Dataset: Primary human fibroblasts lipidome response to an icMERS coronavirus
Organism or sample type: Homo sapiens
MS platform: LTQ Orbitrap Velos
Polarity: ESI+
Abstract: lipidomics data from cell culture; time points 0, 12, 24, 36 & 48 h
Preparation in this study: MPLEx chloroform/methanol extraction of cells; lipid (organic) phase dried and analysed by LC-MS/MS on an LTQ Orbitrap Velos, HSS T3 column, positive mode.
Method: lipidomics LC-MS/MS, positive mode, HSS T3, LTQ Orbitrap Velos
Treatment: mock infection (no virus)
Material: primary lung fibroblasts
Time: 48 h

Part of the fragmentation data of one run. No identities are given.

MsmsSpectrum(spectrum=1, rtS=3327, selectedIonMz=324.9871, peaks=[(264.9870, 1), (265.9902, 1), (309.9629, 1), (324.9873, 100)])

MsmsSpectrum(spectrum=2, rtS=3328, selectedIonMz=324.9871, peaks=[(169.1027, 8), (179.1359, 6), (264.1768, 7), (265.1444, 18), (267.3254, 9), (271.3241, 5), (289.2700, 13), (306.3567, 23), (307.3347, 100), (308.2480, 19)])

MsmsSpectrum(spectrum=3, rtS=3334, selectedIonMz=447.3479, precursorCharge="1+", peaks=[(85.0244, 20), (99.0212, 17), (141.0261, 78), (148.9360, 6), (289.0756, 100), (307.1794, 36), (431.1267, 4)])

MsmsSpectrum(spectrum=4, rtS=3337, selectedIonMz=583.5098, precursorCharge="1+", peaks=[(201.1640, 7), (203.2452, 7), (269.2514, 20), (279.2863, 100), (285.3345, 15), (287.2387, 6), (509.5976, 7), (527.4133, 16), (547.6937, 9), (565.6013, 36)])

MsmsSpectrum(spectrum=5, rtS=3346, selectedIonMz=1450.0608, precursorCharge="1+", peaks=[(361.2215, 14), (364.2396, 36), (365.2241, 17), (584.5496, 9), (724.5262, 60), (725.5824, 100), (726.5541, 53), (946.9646, 7), (947.8899, 17), (948.8208, 19)])

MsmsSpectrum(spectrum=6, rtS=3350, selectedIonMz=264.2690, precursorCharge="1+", peaks=[(81.9877, 18), (121.0941, 8), (132.0359, 100), (133.0675, 65), (135.0262, 12), (149.1236, 8), (204.1652, 5), (222.2473, 7), (246.2259, 11), (247.2860, 18)])

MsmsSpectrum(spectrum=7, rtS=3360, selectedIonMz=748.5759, peaks=[(184.0458, 100), (185.0275, 24), (186.0668, 7), (364.3038, 13), (385.3463, 5), (624.7114, 6), (704.6375, 10), (705.6260, 9), (730.8024, 3)])

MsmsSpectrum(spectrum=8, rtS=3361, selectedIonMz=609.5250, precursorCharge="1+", peaks=[(203.2290, 11), (269.2147, 21), (279.2689, 100), (285.2187, 24), (287.3376, 16), (305.2852, 68), (355.1296, 23), (517.5363, 20), (591.5802, 87), (592.5762, 10)])

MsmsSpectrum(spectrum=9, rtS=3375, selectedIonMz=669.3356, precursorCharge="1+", peaks=[(277.2606, 13), (295.2639, 100), (340.0129, 34), (650.8262, 6), (651.6900, 19), (652.3358, 79)])

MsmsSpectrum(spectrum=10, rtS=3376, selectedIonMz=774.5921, peaks=[(183.9674, 100), (184.9695, 24), (185.9786, 5), (390.2994, 4), (632.5964, 4), (650.5889, 6), (730.5840, 20), (731.6549, 13)])

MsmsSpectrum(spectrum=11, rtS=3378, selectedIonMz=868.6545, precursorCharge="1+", peaks=[(183.9608, 6), (478.2953, 3), (682.8348, 4), (683.6567, 100), (727.6533, 4), (808.5825, 10), (809.6921, 7), (810.7341, 35), (850.7516, 6)])

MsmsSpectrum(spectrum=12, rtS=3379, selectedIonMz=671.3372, peaks=[(277.3283, 8), (295.3019, 52), (297.3112, 21), (340.1501, 9), (341.1692, 7), (342.0155, 15), (653.0396, 10), (654.3185, 100)])

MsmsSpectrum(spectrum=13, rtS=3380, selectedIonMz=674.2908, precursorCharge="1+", peaks=[(109.1016, 5), (135.1165, 4), (219.2119, 6), (266.2857, 12), (285.2437, 5), (311.2589, 100), (353.2895, 4), (364.2624, 15), (620.2620, 3), (674.2924, 64)])

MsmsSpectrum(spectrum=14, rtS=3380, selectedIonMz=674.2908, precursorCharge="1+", peaks=[(311.3392, 20), (336.3653, 3), (364.3021, 100), (390.3353, 4), (655.6852, 3), (656.6786, 22), (657.6120, 8)])

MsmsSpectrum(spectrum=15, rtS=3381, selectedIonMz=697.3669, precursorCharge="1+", peaks=[(311.3085, 11), (572.6931, 20), (573.6459, 29), (577.5998, 18), (599.5776, 100), (638.6230, 6), (653.5536, 8), (654.5868, 7), (679.7275, 20), (680.7472, 8)])

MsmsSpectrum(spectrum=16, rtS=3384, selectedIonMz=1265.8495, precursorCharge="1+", peaks=[(634.9092, 15), (794.9604, 20), (810.7084, 21), (956.7773, 59), (957.7355, 51), (958.9150, 100), (974.8817, 27), (1160.7201, 22), (1180.3667, 24), (1247.7833, 59)])

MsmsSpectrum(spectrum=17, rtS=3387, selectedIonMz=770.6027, peaks=[(184.0454, 100), (185.0174, 19), (186.0004, 3), (710.6005, 13), (711.6654, 5)])

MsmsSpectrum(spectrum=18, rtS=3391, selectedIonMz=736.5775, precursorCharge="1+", peaks=[(125.0001, 4), (184.0739, 100), (185.0774, 25), (186.0781, 10)])

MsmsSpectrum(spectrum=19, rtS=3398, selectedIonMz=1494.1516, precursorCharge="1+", peaks=[(734.6512, 90), (748.6705, 12), (760.6558, 100), (774.7027, 15), (917.7163, 5), (943.7195, 6), (1435.1696, 7)])

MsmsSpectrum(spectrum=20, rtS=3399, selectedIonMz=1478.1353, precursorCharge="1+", peaks=[(717.8778, 3), (718.6978, 100), (732.7000, 12), (734.6774, 10), (744.6742, 14), (760.6842, 67), (774.6978, 13), (901.7722, 4), (943.7812, 8), (1419.1924, 5)])

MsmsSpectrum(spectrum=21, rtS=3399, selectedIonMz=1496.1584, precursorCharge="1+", peaks=[(98.9842, 5), (125.0001, 12), (184.0739, 100), (185.0774, 13), (186.0780, 3)])

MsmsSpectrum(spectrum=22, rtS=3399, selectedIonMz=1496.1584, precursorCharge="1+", peaks=[(734.6768, 56), (735.6866, 88), (736.6963, 41), (748.6740, 8), (749.7114, 13), (760.7146, 62), (761.7051, 100), (762.6909, 52), (775.7058, 13), (1437.1757, 10)])

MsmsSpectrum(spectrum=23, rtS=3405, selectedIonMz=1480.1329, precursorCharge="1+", peaks=[(718.6573, 79), (719.6473, 100), (720.6661, 61), (734.6432, 44), (745.7112, 13), (746.6588, 32), (760.6233, 54), (761.6931, 80), (762.7480, 43), (1421.1454, 12)])

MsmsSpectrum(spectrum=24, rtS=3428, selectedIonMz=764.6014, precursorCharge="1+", peaks=[(125.0001, 3), (184.0740, 100), (185.0775, 42), (186.0782, 40), (187.0817, 9)])

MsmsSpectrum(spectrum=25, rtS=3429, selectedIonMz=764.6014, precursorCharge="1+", peaks=[(183.9839, 100), (184.9827, 48), (185.9928, 55), (187.0159, 10), (378.3257, 8), (387.3925, 6), (623.6408, 4), (705.7205, 4), (746.6930, 5)])

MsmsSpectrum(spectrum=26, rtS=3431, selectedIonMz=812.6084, peaks=[(184.0310, 100), (185.0391, 20), (186.1194, 4), (627.7353, 3), (752.6767, 12), (753.6454, 4)])

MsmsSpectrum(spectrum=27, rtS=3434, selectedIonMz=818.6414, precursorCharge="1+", peaks=[(183.9853, 57), (504.3676, 6), (633.6040, 41), (676.8887, 4), (677.6346, 22), (720.5526, 5), (759.0403, 7), (759.6766, 27), (760.6611, 100), (775.7095, 4)])

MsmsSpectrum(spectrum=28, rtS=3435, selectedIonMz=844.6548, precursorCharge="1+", peaks=[(183.9847, 14), (657.8322, 3), (658.6481, 6), (659.6954, 100), (661.6347, 4), (703.6434, 63), (784.7014, 5), (785.6227, 35), (786.7213, 90), (826.7104, 5)])

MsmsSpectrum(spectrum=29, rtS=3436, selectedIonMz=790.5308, peaks=[(120.9664, 7), (164.0089, 22), (184.0740, 100), (185.0775, 33), (186.0783, 26), (187.0819, 4), (627.5364, 11), (649.5187, 55), (747.4960, 19), (790.5347, 8)])

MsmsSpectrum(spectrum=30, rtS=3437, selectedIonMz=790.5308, peaks=[(184.0342, 58), (185.0404, 20), (186.0248, 15), (605.6351, 43), (649.6455, 100), (667.6256, 7), (731.6011, 11), (747.5946, 90)])
